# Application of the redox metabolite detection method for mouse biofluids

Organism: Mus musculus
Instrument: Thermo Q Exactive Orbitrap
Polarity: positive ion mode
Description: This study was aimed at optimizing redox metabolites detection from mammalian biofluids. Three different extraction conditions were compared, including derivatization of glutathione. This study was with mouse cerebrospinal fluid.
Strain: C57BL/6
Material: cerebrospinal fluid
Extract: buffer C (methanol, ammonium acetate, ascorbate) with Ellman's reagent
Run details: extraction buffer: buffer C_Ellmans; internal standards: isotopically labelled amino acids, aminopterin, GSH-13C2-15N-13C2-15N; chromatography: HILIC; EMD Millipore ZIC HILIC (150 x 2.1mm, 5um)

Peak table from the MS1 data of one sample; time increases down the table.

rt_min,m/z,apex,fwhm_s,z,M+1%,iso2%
7.87,280.162,2.1e4,6,-,-,-
7.87,333.300,2.1e4,8,-,-,-
7.90,334.053,5.3e4,27,-,-,-
7.90,242.066,2.6e4,12,-,-,-
7.90,159.065,2.5e4,29,-,-,-
7.90,217.107,2.2e4,9,-,-,-
7.90,193.122,2.1e4,8,-,-,-
7.90,183.138,2.0e4,14,-,-,-
7.92,260.076,4.4e4,30,-,-,-
7.95,341.155,7.9e4,14,-,-,-
7.95,173.092,5.6e4,18,-,-,-
7.95,126.895,5.2e4,11,-,-,-
7.95,115.957,3.9e4,23,-,-,-
7.95,211.169,3.8e4,155,-,-,-
7.95,464.143,2.7e4,66,-,-,-
7.95,226.097,2.7e4,15,-,-,-
7.95,148.097,2.6e4,14,-,-,-
7.95,128.071,2.5e4,12,-,-,-
7.97,155.010,8.2e4,17,-,-,-
7.97,307.095,5.7e4,14,-,-,-
7.97,296.097,4.8e4,32,-,-,-
7.97,124.897,4.6e4,18,-,-,-
7.97,408.179,4.2e4,15,-,-,-
7.97,207.061,3.4e4,54,-,-,-
7.97,224.083,3.2e4,51,-,-,-
7.97,159.040,2.5e4,14,-,-,-
7.97,89.035,2.4e4,9,-,-,-
7.97,533.387,2.1e4,9,-,-,-
7.97,164.136,2.0e4,21,-,-,-
7.97,180.110,2.0e4,18,-,-,-
8.00,156.984,5.7e4,23,-,-,-
8.00,252.159,3.3e4,102,-,-,-
8.00,244.118,3.0e4,29,-,-,-
8.00,181.122,2.2e4,42,-,-,-
8.02,137.035,1.0e5,17,-,-,-
8.02,499.056,6.7e4,15,-,-,-
8.02,501.053,6.0e4,16,-,-,-
8.02,230.066,4.0e4,18,-,-,-
8.02,178.035,3.7e4,201,-,-,-
8.02,223.063,3.2e4,83,-,-,-
8.05,340.047,1.4e5,18,-,-,-
8.05,155.045,1.0e5,20,-,-,-
8.05,444.056,8.4e4,16,-,-,-
8.05,448.050,6.4e4,19,-,-,-
8.05,362.969,3.8e4,10,-,-,-
8.05,203.015,2.7e4,16,-,-,-
8.05,224.113,2.6e4,23,-,-,-
8.07,197.089,9.7e4,12,-,-,-
8.07,327.252,9.0e4,20,-,-,-
8.07,250.086,8.7e4,47,-,-,-
8.07,179.040,8.5e4,20,-,-,-
8.07,146.117,8.3e4,17,-,-,-
8.07,177.043,8.3e4,18,-,-,-
8.07,171.040,7.4e4,53,-,-,-
8.07,238.092,6.4e4,13,-,-,-
8.07,425.287,6.4e4,10,-,-,-
8.07,186.160,5.6e4,68,-,-,-
8.07,442.037,4.9e4,27,-,-,-
8.07,172.024,4.9e4,29,-,-,-
8.07,366.976,4.8e4,18,-,-,-
8.07,535.264,3.9e4,96,-,-,-
8.07,169.133,3.8e4,65,-,-,-
8.07,157.013,3.7e4,9,-,-,-
8.07,101.107,3.5e4,29,-,-,-
8.07,182.033,3.3e4,32,-,-,-
8.07,154.086,3.2e4,122,-,-,-
8.07,336.105,3.1e4,12,-,-,-
8.07,314.034,2.9e4,10,-,-,-
8.07,100.039,2.7e4,41,-,-,-
8.07,189.051,2.7e4,33,-,-,-
8.07,187.071,2.6e4,15,-,-,-
8.07,390.321,2.6e4,10,-,-,-
8.07,314.146,2.4e4,27,-,-,-
8.10,247.092,1.2e5,16,-,-,-
8.10,339.264,1.1e5,35,1,22,-
8.10,279.118,9.6e4,18,-,-,-
8.10,592.936,8.5e4,18,-,-,-
8.10,80.948,7.9e4,18,-,-,-
8.10,232.081,5.9e4,33,-,-,-
8.10,192.065,5.8e4,7,-,-,-
8.10,380.241,5.6e4,116,-,-,-
8.10,362.211,4.8e4,24,-,-,-
8.10,150.112,4.2e4,59,-,-,-
8.10,189.037,4.1e4,9,-,-,-
8.10,364.136,4.0e4,18,-,-,-
8.10,247.128,4.0e4,16,-,-,-
8.10,214.071,4.0e4,15,-,-,-
8.10,274.103,3.9e4,21,-,-,-
8.10,112.076,3.8e4,18,-,-,-
8.10,162.040,3.7e4,26,-,-,-
8.10,172.097,3.7e4,66,-,-,-
8.10,708.487,3.6e4,50,-,-,-
8.10,568.997,3.5e4,12,-,-,-
8.10,321.000,3.1e4,10,-,-,-
8.10,72.081,3.1e4,24,-,-,-
8.10,144.102,3.0e4,23,-,-,-
8.10,333.300,2.9e4,13,-,-,-
8.10,233.026,2.8e4,16,-,-,-
8.10,106.086,2.8e4,19,-,-,-
8.10,129.018,2.7e4,15,-,-,-
8.10,218.066,2.7e4,41,-,-,-
8.10,222.112,2.6e4,57,-,-,-
8.10,157.061,2.6e4,36,-,-,-
8.10,614.483,2.5e4,14,-,-,-
8.10,155.154,2.5e4,19,-,-,-
8.10,277.179,2.4e4,39,-,-,-
8.10,238.180,2.1e4,26,-,-,-
8.12,258.044,9.6e4,13,-,-,-
8.12,144.029,9.4e4,23,-,-,-
8.12,285.046,8.0e4,18,-,-,-
8.12,247.057,6.3e4,13,-,-,-
8.12,283.049,5.9e4,16,-,-,-
8.12,111.008,5.6e4,16,-,-,-
8.12,263.000,4.5e4,13,-,-,-
8.12,325.008,3.5e4,12,-,-,-
8.12,147.029,3.5e4,16,-,-,-
8.12,248.076,3.3e4,26,-,-,-
8.12,198.112,2.9e4,36,-,-,-
8.12,158.081,2.6e4,18,-,-,-
8.12,111.055,2.1e4,20,-,-,-
8.12,720.017,2.1e4,9,-,-,-
8.15,717.060,1.4e5,16,-,-,-
8.15,709.072,1.1e5,18,-,-,-
8.15,336.052,1.1e5,16,-,-,-
8.15,446.053,8.8e4,16,-,-,-
8.15,198.097,7.2e4,10,-,-,-
8.15,342.043,6.7e4,15,-,-,-
8.15,719.057,5.8e4,18,-,-,-
8.15,497.059,5.8e4,15,-,-,-
8.15,287.044,4.8e4,16,-,-,-
8.15,226.128,4.2e4,10,-,-,-
8.15,343.005,3.7e4,16,-,-,-
8.15,140.034,3.0e4,26,-,-,-
8.15,586.927,2.8e4,7,-,-,-
8.15,194.010,2.2e4,16,-,-,-
8.17,142.050,8.6e4,16,-,-,-
8.17,198.010,5.5e4,26,-,-,-
8.17,176.055,4.1e4,32,-,-,-
8.17,235.092,4.0e4,21,-,-,-
8.17,192.047,3.9e4,16,-,-,-
8.17,572.950,3.5e4,9,-,-,-
8.17,84.044,3.1e4,23,-,-,-
8.17,82.945,3.0e4,16,-,-,-
8.17,295.113,2.9e4,30,-,-,-
8.17,178.071,2.8e4,9,-,-,-
8.20,257.076,9.4e4,26,-,-,-
8.20,157.170,3.4e4,101,-,-,-
8.20,194.066,3.0e4,9,-,-,-
8.20,173.154,2.4e4,20,-,-,-
8.22,203.139,1.4e5,16,-,-,-
8.22,445.978,7.3e4,14,-,-,-
8.22,259.092,6.2e4,17,-,-,-
8.22,300.165,5.4e4,17,-,-,-
8.22,571.957,5.2e4,19,-,-,-
8.22,415.009,4.2e4,14,-,-,-
8.22,293.063,3.3e4,12,-,-,-
8.22,577.413,3.3e4,33,-,-,-
8.22,139.075,2.9e4,23,-,-,-
8.22,280.162,2.3e4,12,-,-,-
8.22,169.170,1.9e4,18,-,-,-
8.25,189.985,3.3e4,15,-,-,-
8.25,159.149,2.2e4,14,-,-,-
8.25,211.180,2.2e4,15,-,-,-
8.25,405.299,1.9e4,23,-,-,-
8.27,168.077,3.7e4,21,-,-,-
8.27,181.008,2.5e4,12,-,-,-
8.30,553.015,5.8e4,21,-,-,-
8.30,251.988,5.2e4,21,-,-,-
8.30,230.113,3.1e4,20,-,-,-
8.32,183.162,5.3e4,14,-,-,-
8.32,319.077,2.8e4,32,-,-,-
8.32,131.118,2.7e4,29,-,-,-
8.32,364.136,2.5e4,15,-,-,-
8.32,170.117,2.3e4,20,-,-,-
8.32,134.019,2.0e4,8,-,-,-
8.35,276.144,1.3e5,14,-,-,-
8.35,450.023,8.4e4,23,-,-,-
8.35,336.016,3.1e4,36,-,-,-
8.35,344.058,3.0e4,18,-,-,-
8.35,316.063,2.9e4,24,-,-,-
8.37,250.051,8.6e4,41,-,-,-
8.37,449.039,8.1e4,14,-,-,-
8.37,309.041,4.3e4,12,-,-,-
8.37,111.117,2.7e4,69,-,-,-
8.37,493.407,2.6e4,15,-,-,-
8.37,171.076,2.4e4,18,-,-,-
8.37,122.060,2.3e4,26,-,-,-
8.40,262.128,6.5e4,15,-,-,-
8.40,372.065,3.2e4,23,-,-,-
8.40,465.376,3.2e4,50,-,-,-
8.40,206.067,3.1e4,33,-,-,-
8.40,123.080,2.7e4,20,-,-,-
8.40,468.033,2.5e4,23,-,-,-
8.40,183.138,1.9e4,23,-,-,-
8.42,233.063,5.3e4,24,-,-,-
8.42,231.097,3.8e4,38,-,-,-
8.42,169.061,3.0e4,18,-,-,-
8.42,431.383,2.4e4,18,-,-,-
8.42,317.149,2.2e4,15,-,-,-
8.45,164.067,5.6e4,44,-,-,-
8.45,626.978,4.7e4,24,-,-,-
8.45,406.131,4.7e4,27,-,-,-
8.45,302.010,3.3e4,17,-,-,-
8.45,168.123,3.1e4,26,-,-,-
8.45,520.436,2.4e4,17,-,-,-
8.45,158.045,2.3e4,20,-,-,-
8.47,139.018,7.2e4,32,-,-,-
8.47,220.019,5.3e4,21,-,-,-
8.47,128.953,2.7e4,17,-,-,-
8.47,185.154,2.5e4,33,-,-,-
8.47,234.982,2.4e4,15,-,-,-
8.47,143.081,2.2e4,18,-,-,-
8.50,255.008,1.1e5,42,-,-,-
8.50,231.058,6.1e4,122,-,-,-
8.50,422.337,3.5e4,123,-,-,-
8.50,236.113,2.7e4,56,-,-,-
8.50,469.017,2.7e4,15,-,-,-
8.50,417.039,2.6e4,8,-,-,-
8.50,169.086,2.4e4,11,-,-,-
8.50,247.226,2.0e4,11,-,-,-
8.52,314.084,1.1e5,18,-,-,-
8.52,248.112,1.1e5,15,-,-,-
8.52,174.087,6.6e4,20,-,-,-
8.52,241.129,6.3e4,15,-,-,-
8.52,148.097,4.3e4,23,-,-,-
8.52,582.989,3.5e4,24,-,-,-
8.52,74.098,3.4e4,18,-,-,-
8.52,238.092,3.3e4,23,-,-,-
8.52,160.120,3.2e4,24,-,-,-
8.52,374.062,2.7e4,21,-,-,-
8.52,445.119,2.6e4,21,-,-,-
8.55,264.077,4.9e4,20,-,-,-
8.55,279.047,3.8e4,24,-,-,-
8.55,198.037,3.5e4,18,-,-,-
8.55,122.096,2.7e4,33,-,-,-
8.55,131.085,2.6e4,24,-,-,-
8.55,143.040,2.4e4,24,-,-,-
8.55,203.102,2.3e4,15,-,-,-
8.57,156.987,5.8e4,36,-,-,-
8.57,494.353,2.7e4,17,-,-,-
8.57,193.122,2.6e4,32,-,-,-
8.60,261.120,6.8e4,33,-,-,-
8.60,219.026,3.8e4,15,-,-,-
8.60,457.157,3.0e4,20,-,-,-
8.60,201.087,2.5e4,24,-,-,-
8.60,190.071,2.4e4,12,-,-,-
8.60,665.465,2.2e4,11,-,-,-
8.60,129.066,1.9e4,12,-,-,-
8.62,230.006,1.3e5,36,-,-,-
8.62,241.022,1.3e5,17,-,-,-
8.62,244.042,1.2e5,17,-,-,-
8.62,167.045,1.0e5,17,-,-,-
8.62,247.030,1.0e5,15,-,-,-
8.62,385.003,8.9e4,23,-,-,-
8.62,476.394,6.9e4,41,-,-,-
8.62,521.381,6.5e4,42,-,-,-
8.62,348.068,6.1e4,14,-,-,-
8.62,435.300,4.7e4,38,-,-,-
8.62,488.300,4.6e4,36,-,-,-
8.62,472.339,4.2e4,23,-,-,-
8.62,141.051,4.1e4,39,-,-,-
8.62,386.086,3.7e4,14,-,-,-
8.62,154.134,3.3e4,62,-,-,-
8.62,142.086,3.0e4,27,-,-,-
8.62,193.008,2.9e4,36,-,-,-
8.62,235.080,2.8e4,26,-,-,-
8.62,309.227,2.7e4,23,-,-,-
8.62,155.154,2.3e4,23,-,-,-
8.65,248.016,1.2e5,65,-,-,-
8.65,354.076,1.0e5,15,-,-,-
8.65,204.050,4.0e4,20,-,-,-
8.65,181.028,4.0e4,14,-,-,-
8.65,252.123,2.7e4,27,-,-,-
8.65,223.081,2.6e4,17,-,-,-
8.65,123.080,2.6e4,9,-,-,-
8.65,211.169,2.5e4,9,-,-,-
8.65,207.061,2.3e4,8,-,-,-
8.67,255.058,8.1e4,20,-,-,-
8.67,144.987,4.5e4,38,-,-,-
8.67,140.002,3.9e4,21,-,-,-
8.67,308.028,3.4e4,18,-,-,-
8.67,237.169,2.8e4,18,-,-,-
8.70,120.044,8.5e4,11,-,-,-
8.70,495.075,6.0e4,17,-,-,-
8.70,165.051,4.8e4,27,-,-,-
8.70,118.068,3.4e4,41,-,-,-
8.70,143.045,3.2e4,21,-,-,-
8.70,332.999,3.2e4,51,-,-,-
8.70,153.127,3.1e4,42,-,-,-
8.70,220.177,2.8e4,39,-,-,-
8.70,184.181,2.7e4,44,-,-,-
8.70,169.170,2.4e4,15,-,-,-
8.72,306.029,1.2e5,23,-,-,-
8.72,652.249,5.7e4,12,-,-,-
8.72,441.412,5.6e4,11,-,-,-
8.72,322.999,5.1e4,20,-,-,-
8.72,229.043,4.5e4,42,-,-,-
8.72,469.078,4.3e4,17,-,-,-
8.72,101.107,3.7e4,35,-,-,-
8.72,685.201,3.2e4,41,-,-,-
8.72,494.078,3.0e4,14,-,-,-
8.72,185.117,2.9e4,11,-,-,-
8.72,115.075,2.4e4,35,-,-,-
8.75,351.158,1.3e5,14,-,-,-
8.75,390.105,1.1e5,18,-,-,-
8.75,211.019,9.8e4,17,-,-,-
8.75,178.058,9.1e4,11,-,-,-
8.75,407.075,7.6e4,15,-,-,-
8.75,386.145,7.4e4,19,-,-,-
8.75,429.963,7.1e4,15,-,-,-
8.75,110.290,6.7e4,15,-,-,-
8.75,367.037,6.3e4,16,-,-,-
8.75,176.080,5.5e4,15,-,-,-
8.75,252.159,4.0e4,45,-,-,-
8.75,132.102,3.9e4,29,-,-,-
8.75,301.074,3.6e4,20,-,-,-
8.75,139.075,3.2e4,20,-,-,-
8.75,225.196,3.1e4,33,-,-,-
8.75,448.349,2.9e4,56,-,-,-
8.75,402.081,2.8e4,12,-,-,-
8.77,345.055,1.4e5,15,-,-,-
8.77,441.112,5.4e4,9,-,-,-
8.77,204.032,4.6e4,12,-,-,-
8.77,420.091,4.4e4,21,-,-,-
8.77,162.099,4.2e4,101,-,-,-
8.77,557.245,3.5e4,29,-,-,-
8.77,155.081,3.3e4,15,-,-,-
8.77,220.182,2.8e4,45,-,-,-
8.77,87.044,2.5e4,17,-,-,-
8.77,385.148,2.4e4,13,-,-,-
8.80,157.074,1.1e5,16,-,-,-
8.80,572.232,1.1e5,9,-,-,-
8.80,156.070,7.3e4,15,-,-,-
8.80,187.070,5.8e4,12,-,-,-
8.80,165.080,5.6e4,6,-,-,-
8.80,189.037,5.1e4,18,-,-,-
8.80,176.092,4.1e4,21,-,-,-
8.80,124.073,3.6e4,12,-,-,-
8.80,400.253,2.8e4,12,-,-,-
8.80,181.122,2.7e4,14,-,-,-
8.80,600.519,2.5e4,6,-,-,-
8.82,97.991,1.1e5,44,-,-,-
8.82,106.086,1.0e5,25,-,-,-
8.82,107.065,9.9e4,18,-,-,-
8.82,78.067,7.5e4,21,-,-,-
8.82,183.102,3.6e4,45,-,-,-
8.82,99.055,2.6e4,15,-,-,-
8.82,198.112,2.5e4,14,-,-,-
8.82,81.045,2.4e4,10,-,-,-
8.85,117.076,6.3e4,16,-,-,-
8.85,435.012,4.8e4,6,-,-,-
8.85,355.067,3.9e4,13,-,-,-
8.85,127.075,3.4e4,10,-,-,-
8.85,280.162,2.7e4,10,-,-,-
8.87,379.071,9.6e4,10,-,-,-
8.87,202.068,7.1e4,9,-,-,-
8.87,395.049,6.9e4,13,-,-,-
8.87,246.001,5.2e4,63,-,-,-
8.87,167.092,4.4e4,19,-,-,-
8.90,213.048,7.7e4,30,-,-,-
8.90,430.108,6.9e4,21,-,-,-
8.90,301.998,5.5e4,7,-,-,-
8.90,397.021,5.1e4,7,-,-,-
8.90,405.020,4.7e4,6,-,-,-
8.90,380.972,4.4e4,7,-,-,-
8.92,571.082,9.8e4,13,-,-,-
8.92,381.118,9.7e4,19,-,-,-
8.92,263.002,8.2e4,12,-,-,-
8.92,581.052,5.7e4,10,-,-,-
8.92,335.094,5.6e4,25,-,-,-
8.92,207.097,5.3e4,19,-,-,-
8.92,238.092,4.6e4,16,-,-,-
8.92,167.154,4.1e4,55,-,-,-
8.92,211.032,4.0e4,15,-,-,-
8.92,160.120,4.0e4,10,-,-,-
8.92,111.055,3.6e4,46,-,-,-
8.95,416.060,1.3e5,13,-,-,-
8.95,278.086,1.2e5,19,-,-,-
8.95,465.047,9.8e4,13,-,-,-
8.95,86.060,9.7e4,28,-,-,-
8.95,222.097,9.7e4,16,-,-,-
8.95,265.085,8.3e4,9,-,-,-
8.95,223.092,8.2e4,16,-,-,-
8.95,389.011,6.6e4,18,-,-,-
8.95,309.129,6.4e4,10,-,-,-
8.95,219.026,5.8e4,12,-,-,-
8.95,462.018,5.6e4,15,-,-,-
8.95,364.104,5.4e4,13,-,-,-
8.95,250.092,5.2e4,15,-,-,-
8.95,398.049,5.2e4,7,-,-,-
8.95,127.039,4.8e4,19,-,-,-
8.95,580.044,4.7e4,9,-,-,-
8.95,178.071,4.7e4,19,-,-,-
8.95,251.046,4.6e4,47,-,-,-
8.95,404.013,4.4e4,12,-,-,-
8.95,407.981,4.3e4,10,-,-,-
8.95,555.103,4.1e4,10,-,-,-
8.95,588.446,4.0e4,10,-,-,-
8.95,284.079,3.9e4,13,-,-,-
8.95,220.081,3.8e4,7,-,-,-
